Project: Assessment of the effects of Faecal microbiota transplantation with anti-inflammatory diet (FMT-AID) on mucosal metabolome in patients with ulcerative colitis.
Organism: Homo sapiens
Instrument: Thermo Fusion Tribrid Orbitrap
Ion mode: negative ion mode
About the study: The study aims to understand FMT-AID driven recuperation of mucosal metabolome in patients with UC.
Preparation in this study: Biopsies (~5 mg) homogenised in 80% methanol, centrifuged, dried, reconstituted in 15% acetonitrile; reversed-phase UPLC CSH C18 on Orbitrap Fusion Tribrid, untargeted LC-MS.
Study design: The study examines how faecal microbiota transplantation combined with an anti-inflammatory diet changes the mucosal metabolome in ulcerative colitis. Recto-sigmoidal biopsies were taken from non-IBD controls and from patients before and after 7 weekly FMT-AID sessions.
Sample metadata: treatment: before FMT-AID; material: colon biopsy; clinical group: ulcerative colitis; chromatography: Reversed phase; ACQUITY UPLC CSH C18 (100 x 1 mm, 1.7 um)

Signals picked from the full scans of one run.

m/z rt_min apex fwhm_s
283.264 11.06 4.3e4 20
568.495 11.06 2.9e4 16
512.299 11.06 2.3e4 12
760.559 11.06 1.2e4 30
130.928 11.06 1.1e4 20
530.302 11.09 1.1e5 9
480.310 11.09 7.6e4 9
626.277 11.09 5.0e4 12
612.262 11.09 3.0e4 7
349.275 11.09 2.3e4 11
257.212 11.09 2.2e4 11
557.321 11.09 2.2e4 18
325.238 11.09 2.1e4 14
403.262 11.09 1.7e4 119
325.275 11.09 1.4e4 11
676.306 11.09 1.3e4 7
590.347 11.12 1.2e5 9
422.268 11.12 1.1e5 9
468.182 11.12 3.1e4 12
540.196 11.12 2.9e4 7
429.180 11.12 1.7e4 14
271.228 11.15 8.6e4 9
520.266 11.15 6.1e4 9
368.281 11.15 4.0e4 7
572.292 11.15 7.8e3 12
513.322 11.18 6.6e4 9
653.406 11.18 6.4e4 7
451.283 11.18 4.1e4 78
313.275 11.18 2.6e4 11
265.101 11.18 7.6e3 9
293.179 11.21 9.8e4 126
381.174 11.21 8.5e4 12
423.252 11.21 3.7e4 84
90.994 11.21 3.0e4 5
544.451 11.21 2.1e4 16
355.264 11.21 1.9e4 12
182.046 11.21 1.4e4 142
453.263 11.21 1.3e4 52
311.158 11.21 1.1e4 21
100.922 11.21 1.1e4 39
465.298 11.21 9.8e3 28
115.907 11.21 9.0e3 9
481.257 11.21 7.8e3 14
263.165 11.21 7.3e3 11
655.422 11.24 1.1e5 9
746.514 11.24 7.7e4 23
698.513 11.24 6.6e4 21
764.524 11.24 4.4e4 39
449.268 11.24 4.3e4 121
740.524 11.24 3.7e4 41
299.202 11.24 3.6e4 7
789.549 11.24 2.1e4 84
400.253 11.24 1.9e4 14
433.273 11.24 1.7e4 82
440.223 11.24 1.6e4 11
325.196 11.24 1.5e4 23
353.306 11.24 1.3e4 21
493.293 11.24 1.2e4 44
115.923 11.24 1.2e4 11
771.519 11.24 1.1e4 66
416.229 11.24 1.1e4 76
376.234 11.24 1.0e4 57
738.509 11.24 1.0e4 27
328.258 11.24 8.6e3 12
389.210 11.24 7.2e3 12
716.524 11.27 3.5e4 37
457.227 11.27 3.5e4 12
566.373 11.27 2.4e4 7
435.288 11.27 2.3e4 75
652.293 11.27 2.2e4 9
558.315 11.27 1.4e4 7
421.273 11.27 1.2e4 48
383.353 11.27 8.7e3 14
299.142 11.27 8.3e3 12
634.334 11.30 1.1e5 9
556.318 11.30 4.5e4 11
448.284 11.30 4.1e4 11
506.325 11.30 3.5e4 11
731.405 11.30 3.3e4 7
478.177 11.30 3.1e4 7
696.305 11.30 1.5e4 7
447.252 11.30 1.4e4 101
638.277 11.30 1.3e4 7
478.329 11.30 1.2e4 25
109.029 11.30 7.5e3 12
437.327 11.33 2.9e4 9
431.190 11.33 2.3e4 12
119.573 11.33 1.6e4 7
180.030 11.33 1.0e4 30
361.215 11.36 4.8e4 11
578.219 11.36 3.1e4 11
340.286 11.36 2.0e4 7
363.212 11.36 2.0e4 7
608.252 11.36 1.8e4 7
478.266 11.36 1.4e4 7
492.310 11.36 1.1e4 7
173.538 11.39 6.2e4 12
616.362 11.39 4.2e4 9
91.013 11.39 3.2e4 43
379.217 11.39 9.1e3 16
